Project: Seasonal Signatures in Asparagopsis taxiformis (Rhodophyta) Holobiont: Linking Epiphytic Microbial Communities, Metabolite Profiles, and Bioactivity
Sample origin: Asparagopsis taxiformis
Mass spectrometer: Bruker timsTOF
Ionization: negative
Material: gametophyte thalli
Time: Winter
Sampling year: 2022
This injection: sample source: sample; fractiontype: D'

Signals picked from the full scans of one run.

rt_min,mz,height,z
0.60,201.026,2.3e4,1
0.60,173.013,1.5e4,-
0.60,332.982,1.3e4,-
0.60,132.982,1.2e4,-
0.60,267.821,9.0e3,-
0.64,198.840,4.4e4,-
0.64,202.836,4.2e4,-
0.76,215.849,1.7e4,-
0.78,168.947,3.0e4,1
0.78,263.836,1.4e4,-
0.81,212.896,1.9e5,1
0.83,214.894,2.6e5,1
0.83,230.849,8.8e3,-
0.85,228.833,2.3e4,-
0.85,230.831,1.1e4,-
0.87,309.824,1.4e4,-
0.87,226.835,1.3e4,-
0.89,258.844,1.2e6,1
0.89,256.846,5.7e5,1
0.89,118.914,1.7e4,-
0.89,120.912,1.6e4,-
1.40,121.030,9.2e3,-
3.78,246.926,1.5e4,-
3.85,543.626,9.7e3,-
3.89,274.821,4.5e4,-
3.91,276.819,2.3e4,1
3.91,545.624,9.5e3,-
3.94,272.823,2.2e4,1
4.19,238.826,1.1e4,-
4.35,276.800,1.3e4,-
4.39,230.811,1.8e4,-
4.41,462.669,2.0e4,1
4.41,228.813,1.7e4,-
4.43,464.667,5.9e4,-
4.51,284.774,1.4e4,-
4.55,282.776,1.5e4,-
4.68,304.932,1.9e4,1
4.74,179.035,3.0e4,1
4.79,470.673,1.0e4,-
4.88,326.726,7.2e4,1
4.88,324.728,2.2e4,-
4.88,180.827,1.6e4,-
4.90,328.723,8.9e4,1
5.05,378.829,1.0e4,-
5.07,514.745,1.9e4,1
5.07,562.600,1.1e4,-
5.07,402.834,1.1e4,-
5.07,564.598,1.0e4,-
5.12,182.825,2.8e4,-
5.12,184.823,1.4e4,-
5.23,228.833,2.4e4,-
5.23,226.835,1.3e4,-
5.26,394.725,1.5e4,-
5.28,372.673,4.5e5,1
5.28,160.843,3.4e5,-
5.28,370.675,3.1e5,1
5.28,368.677,7.7e4,1
5.28,376.669,7.2e4,1
5.28,230.831,1.2e4,-
5.31,158.845,1.7e5,-
5.31,162.841,1.6e5,-
5.31,239.078,1.4e4,1
5.33,322.757,2.6e4,-
5.41,333.211,2.4e4,1
5.41,638.599,2.1e4,-
5.41,636.601,2.0e4,-
5.41,640.597,1.1e4,-
5.41,476.765,1.1e4,-
5.41,478.763,1.1e4,-
5.41,634.603,1.0e4,-
5.43,418.200,3.8e4,1
5.43,448.647,1.9e4,-
5.43,450.643,1.4e4,-
5.46,482.674,2.5e4,-
5.46,480.676,1.8e4,-
5.46,157.124,1.6e4,-
5.46,484.671,1.6e4,-
5.49,293.176,6.9e4,1
5.49,236.106,2.4e4,-
5.49,221.155,1.3e4,-
5.49,460.671,1.1e4,-
5.49,458.673,9.0e3,-
5.52,492.594,3.8e5,1
5.52,490.596,1.8e5,1
5.52,496.590,1.8e5,1
5.52,488.599,3.7e4,-
5.52,412.668,2.2e4,-
5.52,410.670,1.5e4,-
5.52,414.667,1.4e4,-
5.52,164.072,1.0e4,-
5.58,500.684,4.4e4,1
5.58,498.686,3.1e4,1
5.58,356.718,1.6e4,-
5.58,354.721,1.4e4,-
5.58,442.679,1.2e4,-
5.58,257.943,1.1e4,-
5.58,452.661,1.0e4,-
5.58,454.658,9.0e3,-
5.61,498.651,8.1e4,1
5.61,496.653,5.3e4,1
5.61,400.750,1.8e4,1
5.61,502.644,1.8e4,-
5.61,562.600,1.4e4,-
5.61,564.598,1.3e4,-
5.61,494.654,1.3e4,-
5.64,546.637,3.0e4,-
5.64,544.640,2.9e4,-
5.64,494.731,1.0e4,-
5.67,400.668,2.3e5,1
5.67,398.670,1.5e5,1
5.67,418.679,5.3e4,1
5.67,500.603,4.6e4,-
5.67,498.605,4.6e4,-
5.67,396.672,3.6e4,-
5.67,416.681,3.6e4,1
5.67,404.664,3.3e4,-
5.67,502.601,2.2e4,-
5.67,884.352,1.9e4,-
5.67,886.350,1.7e4,1
5.67,548.634,1.2e4,-
5.67,414.683,1.2e4,-
5.67,882.354,1.1e4,-
5.67,496.729,1.1e4,-
5.67,836.367,9.4e3,-
5.67,838.365,9.4e3,-
5.71,540.680,8.8e4,1
5.71,538.682,6.1e4,1
5.71,536.683,1.8e4,-
5.71,336.855,1.7e4,-
5.71,544.675,1.4e4,-
5.71,338.852,1.0e4,-
5.71,334.857,9.8e3,-
5.71,496.689,9.0e3,-
5.74,402.706,2.9e4,-
5.74,404.704,2.1e4,-
5.74,530.574,2.0e4,-
5.74,532.572,2.0e4,-
5.74,718.524,1.3e4,-
5.74,400.709,1.3e4,-
5.74,528.576,1.1e4,-
5.74,588.599,1.0e4,-
5.74,534.570,9.9e3,-
5.74,318.762,9.4e3,-
5.74,586.600,9.4e3,-
5.77,540.581,1.9e5,1
5.77,538.583,1.3e5,1
5.77,676.632,4.0e4,1
5.77,536.585,3.5e4,-
5.77,320.760,2.6e4,1
5.77,674.634,2.2e4,1
5.77,680.629,1.9e4,1
5.77,528.679,1.4e4,-
5.77,716.527,1.1e4,-
5.77,526.681,1.1e4,-
5.77,530.677,1.0e4,-
5.80,390.747,2.3e4,-
5.80,388.749,2.1e4,-
5.80,324.756,9.8e3,-
5.83,126.905,3.5e6,-
5.83,446.656,7.1e5,1
5.83,444.658,2.5e5,1
5.83,450.652,2.4e5,1
5.83,546.591,1.1e5,1
5.83,466.664,8.6e4,1
5.83,464.667,7.6e4,1
5.83,544.592,7.1e4,1
5.83,592.580,5.6e4,1
5.83,216.833,4.2e4,-
5.83,932.339,4.2e4,1
5.83,930.341,3.3e4,1
5.83,462.669,2.6e4,-
5.83,470.656,2.5e4,1
5.83,590.583,2.1e4,-
5.83,218.831,1.9e4,-
5.83,596.576,1.9e4,-
5.83,550.587,1.6e4,-
5.83,494.643,1.5e4,-
5.83,422.675,1.5e4,-
5.83,112.986,1.4e4,-
5.83,566.732,1.4e4,-
5.83,936.335,1.2e4,-
5.83,928.342,1.2e4,-
5.83,664.497,1.1e4,-
5.83,666.495,9.8e3,-
5.83,244.828,9.8e3,-
5.83,568.730,9.6e3,-
5.86,214.835,2.0e4,-
5.92,500.684,4.0e4,1
5.92,498.686,2.8e4,-
5.92,340.849,2.1e4,-
5.92,338.852,1.1e4,-
5.92,342.847,1.0e4,-
5.96,552.679,1.5e4,1
5.96,550.681,9.3e3,-
5.98,361.242,6.8e4,1
5.98,362.752,2.1e4,-
5.98,360.754,2.0e4,-
6.00,578.560,1.1e4,-
6.00,576.562,9.7e3,-
6.02,714.528,9.4e3,-
